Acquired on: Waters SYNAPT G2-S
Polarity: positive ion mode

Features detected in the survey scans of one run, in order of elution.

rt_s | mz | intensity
87 | 220.107 | 1.7e3
87 | 200.091 | 1.7e3
87 | 139.039 | 1.7e3
87 | 261.088 | 1.3e3
87 | 111.044 | 1.2e3
88 | 244.118 | 7.8e3
88 | 261.144 | 7.7e3
88 | 156.102 | 6.2e3
88 | 292.118 | 4.2e3
88 | 328.139 | 4.1e3
88 | 311.160 | 3.7e3
88 | 315.154 | 3.3e3
88 | 312.157 | 2.9e3
88 | 222.078 | 2.6e3
88 | 149.059 | 2.4e3
88 | 384.186 | 2.4e3
88 | 264.122 | 1.9e3
88 | 214.107 | 1.9e3
88 | 408.185 | 1.9e3
88 | 332.170 | 1.2e3
88 | 418.171 | 1.2e3
88 | 375.186 | 9.9e2
88 | 233.092 | 9.3e2
88 | 132.080 | 9.2e2
88 | 165.065 | 6.9e2
88 | 387.175 | 6.0e2
88 | 250.164 | 5.2e2
89 | 209.092 | 6.2e3
89 | 271.128 | 5.5e3
89 | 194.117 | 5.2e3
89 | 126.055 | 5.2e3
89 | 256.117 | 4.6e3
89 | 323.160 | 4.6e3
89 | 112.075 | 4.4e3
89 | 190.087 | 4.3e3
89 | 164.070 | 3.3e3
89 | 180.067 | 2.9e3
89 | 230.048 | 2.6e3
89 | 412.162 | 2.6e3
89 | 220.060 | 2.6e3
89 | 182.117 | 1.8e3
89 | 241.118 | 1.8e3
89 | 298.174 | 1.7e3
89 | 317.127 | 1.6e3
89 | 175.086 | 1.3e3
90 | 375.223 | 7.9e3
90 | 225.123 | 5.8e3
90 | 310.140 | 5.4e3
90 | 313.139 | 5.0e3
90 | 183.076 | 4.8e3
90 | 124.075 | 4.5e3
90 | 309.143 | 4.3e3
90 | 183.065 | 4.1e3
90 | 340.186 | 4.1e3
90 | 159.029 | 3.6e3
90 | 165.054 | 3.1e3
90 | 138.091 | 2.7e3
90 | 376.123 | 2.7e3
90 | 257.150 | 2.4e3
90 | 237.123 | 2.3e3
90 | 137.070 | 1.7e3
90 | 338.171 | 1.7e3
90 | 113.060 | 1.6e3
91 | 170.081 | 5.4e3
91 | 136.075 | 4.3e3
91 | 301.139 | 3.5e3
91 | 272.124 | 3.3e3
91 | 326.170 | 2.7e3
91 | 200.036 | 2.5e3
91 | 327.155 | 2.3e3
91 | 218.081 | 2.1e3
91 | 265.118 | 1.8e3
91 | 257.060 | 1.7e3
91 | 307.128 | 1.6e3
91 | 224.091 | 1.6e3
91 | 285.054 | 1.2e3
91 | 286.127 | 1.1e3
91 | 354.080 | 1.0e3
91 | 330.165 | 9.2e2
91 | 299.106 | 7.1e2
91 | 158.117 | 5.4e2
92 | 227.138 | 8.0e3
92 | 167.081 | 7.7e3
92 | 336.155 | 6.4e3
92 | 154.086 | 6.1e3
92 | 185.128 | 4.3e3
92 | 184.108 | 4.2e3
92 | 216.087 | 4.0e3
92 | 296.161 | 3.5e3
92 | 193.097 | 2.5e3
92 | 282.180 | 2.2e3
92 | 165.102 | 2.0e3
92 | 216.122 | 1.8e3
92 | 356.133 | 1.5e3
92 | 294.135 | 1.5e3
92 | 264.087 | 1.0e3
92 | 242.149 | 6.2e2
93 | 151.086 | 4.9e3
93 | 270.133 | 3.3e3
93 | 327.068 | 3.2e3
